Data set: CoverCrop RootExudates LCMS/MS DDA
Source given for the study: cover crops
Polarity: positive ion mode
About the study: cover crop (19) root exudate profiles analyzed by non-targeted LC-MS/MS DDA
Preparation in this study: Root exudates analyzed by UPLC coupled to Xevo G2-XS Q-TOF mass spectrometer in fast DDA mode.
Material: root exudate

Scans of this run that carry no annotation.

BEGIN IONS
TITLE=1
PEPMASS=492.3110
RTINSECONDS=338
112.118 39
136.062 38
137.052 37
157.103 46
289.178 46
299.690 90
346.193 34
426.176 39
442.787 53
492.317 100
END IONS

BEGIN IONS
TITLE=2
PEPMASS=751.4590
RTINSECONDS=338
89.067 27
133.089 100
177.112 35
219.107 14
221.144 20
435.201 11
717.425 14
734.278 12
735.447 19
751.464 15
END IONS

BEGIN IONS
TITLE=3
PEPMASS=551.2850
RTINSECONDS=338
109.070 71
187.122 56
264.121 53
276.138 53
296.153 76
365.238 69
383.160 69
423.245 100
434.729 65
459.161 68
END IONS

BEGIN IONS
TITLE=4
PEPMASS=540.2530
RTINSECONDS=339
100.991 5
260.211 13
278.227 6
360.303 100
361.302 12
442.306 44
443.324 20
458.302 10
460.334 12
523.279 6
END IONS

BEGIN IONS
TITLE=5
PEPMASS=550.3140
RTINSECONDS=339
167.107 51
202.060 100
324.223 59
349.198 64
363.234 65
381.169 51
421.822 79
444.089 58
453.351 53
520.704 69
END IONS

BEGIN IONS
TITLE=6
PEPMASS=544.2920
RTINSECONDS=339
364.324 100
364.339 39
382.263 26
445.141 17
446.129 21
446.329 61
447.302 19
462.331 24
527.247 16
544.290 56
END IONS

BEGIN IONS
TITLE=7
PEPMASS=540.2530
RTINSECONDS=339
260.212 11
260.224 6
278.223 7
360.303 100
361.301 8
442.308 47
442.324 13
443.309 17
443.326 9
522.261 9
END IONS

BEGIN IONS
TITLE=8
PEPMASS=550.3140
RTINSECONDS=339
193.134 100
231.181 69
244.143 73
364.232 86
376.173 92
400.208 69
425.261 78
434.302 84
472.155 82
486.194 71
END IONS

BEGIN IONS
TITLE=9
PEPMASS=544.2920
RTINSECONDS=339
114.099 21
135.121 17
310.276 15
364.330 100
365.330 37
422.122 24
446.344 80
447.344 13
526.288 19
544.295 52
END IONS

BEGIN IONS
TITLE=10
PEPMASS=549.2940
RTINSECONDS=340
89.061 32
117.068 48
133.091 34
144.084 42
166.095 65
210.118 37
221.149 32
331.652 53
471.861 32
549.300 100
END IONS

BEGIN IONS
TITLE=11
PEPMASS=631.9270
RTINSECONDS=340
131.086 23
255.083 25
453.157 46
553.240 25
573.306 23
578.388 24
597.355 31
611.029 29
614.740 100
623.663 34
END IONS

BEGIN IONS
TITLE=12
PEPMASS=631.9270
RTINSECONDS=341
104.103 47
276.213 49
401.130 49
439.700 61
444.164 46
452.323 43
471.356 47
539.152 53
585.160 71
626.671 100
END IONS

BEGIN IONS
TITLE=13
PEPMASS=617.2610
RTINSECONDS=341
301.080 18
322.266 37
365.136 18
399.226 21
420.427 15
429.174 100
430.167 27
454.826 38
546.407 23
599.218 14
END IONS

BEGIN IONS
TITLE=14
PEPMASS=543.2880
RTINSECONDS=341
133.094 85
217.129 100
310.140 65
395.160 69
411.293 96
446.355 76
454.203 60
469.197 64
508.263 82
518.736 65
END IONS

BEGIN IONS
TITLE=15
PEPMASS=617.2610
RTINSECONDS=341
301.074 32
335.211 24
392.118 29
409.093 28
429.172 100
456.296 27
515.037 31
518.662 24
572.298 47
598.951 30
END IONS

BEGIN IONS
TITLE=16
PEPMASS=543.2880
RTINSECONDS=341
192.187 88
211.110 63
296.143 58
302.245 84
397.995 75
443.942 72
461.281 65
502.089 68
512.225 74
525.292 100
END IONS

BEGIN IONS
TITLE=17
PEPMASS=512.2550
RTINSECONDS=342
332.306 63
414.312 100
415.316 18
415.330 5
430.302 5
432.315 10
432.334 9
494.274 6
495.275 6
512.250 7
END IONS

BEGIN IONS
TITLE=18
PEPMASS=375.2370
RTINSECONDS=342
149.107 13
155.084 15
193.093 30
193.103 35
275.181 100
276.175 12
293.188 68
293.200 23
294.195 22
375.235 13
END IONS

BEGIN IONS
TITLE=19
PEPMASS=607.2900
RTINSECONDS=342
277.124 23
403.252 21
408.659 21
459.102 23
459.271 26
478.107 28
486.675 28
487.380 100
498.818 21
510.326 48
END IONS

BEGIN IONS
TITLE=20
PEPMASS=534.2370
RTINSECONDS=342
332.307 100
333.296 10
333.317 28
360.165 10
408.191 9
452.188 13
452.289 8
490.270 30
492.201 7
493.288 12
END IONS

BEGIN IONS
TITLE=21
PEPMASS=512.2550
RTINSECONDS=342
332.305 56
333.303 4
333.327 6
386.333 5
414.311 100
415.319 27
432.322 10
494.267 6
END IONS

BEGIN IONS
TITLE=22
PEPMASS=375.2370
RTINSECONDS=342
109.046 17
149.110 73
152.065 23
193.090 26
193.103 39
275.178 100
293.188 89
293.203 17
294.184 22
294.200 16
END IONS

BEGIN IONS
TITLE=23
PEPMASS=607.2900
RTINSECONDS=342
216.138 21
328.124 17
330.252 26
369.160 14
381.155 17
424.351 14
433.235 13
465.270 13
491.254 13
607.293 100
END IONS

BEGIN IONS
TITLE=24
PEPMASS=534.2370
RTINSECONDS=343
97.069 5
332.306 100
333.315 14
405.748 7
408.298 7
469.713 14
490.274 54
491.271 7
517.297 10
517.316 15
END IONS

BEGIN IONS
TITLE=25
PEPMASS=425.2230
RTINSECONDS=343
70.068 40
112.114 46
114.095 62
143.109 61
230.200 51
234.094 44
286.155 47
370.205 43
389.194 100
407.193 80
END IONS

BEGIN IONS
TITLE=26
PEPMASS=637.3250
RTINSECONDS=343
291.241 73
329.180 100
331.181 50
427.218 55
438.686 55
518.312 52
525.272 55
526.896 84
554.288 77
620.312 91
END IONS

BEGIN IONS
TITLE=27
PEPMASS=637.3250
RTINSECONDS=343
104.110 60
121.043 69
197.050 55
251.143 53
346.154 48
426.280 100
445.111 43
621.320 47
627.789 45
627.885 47
END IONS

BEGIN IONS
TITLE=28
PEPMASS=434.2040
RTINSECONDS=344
149.018 11
149.028 12
150.029 11
207.068 27
229.047 100
263.131 11
337.145 11
339.109 14
416.212 11
417.276 24
END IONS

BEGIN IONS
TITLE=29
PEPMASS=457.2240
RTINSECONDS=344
121.066 74
132.096 70
136.064 63
207.066 74
207.123 100
236.154 70
353.195 82
359.232 72
399.294 80
423.341 83
END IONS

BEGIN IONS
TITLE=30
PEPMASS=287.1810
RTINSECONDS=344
123.055 45
123.063 18
132.090 10
157.101 6
187.122 9
199.049 8
205.135 100
206.125 9
217.045 8
270.215 8
END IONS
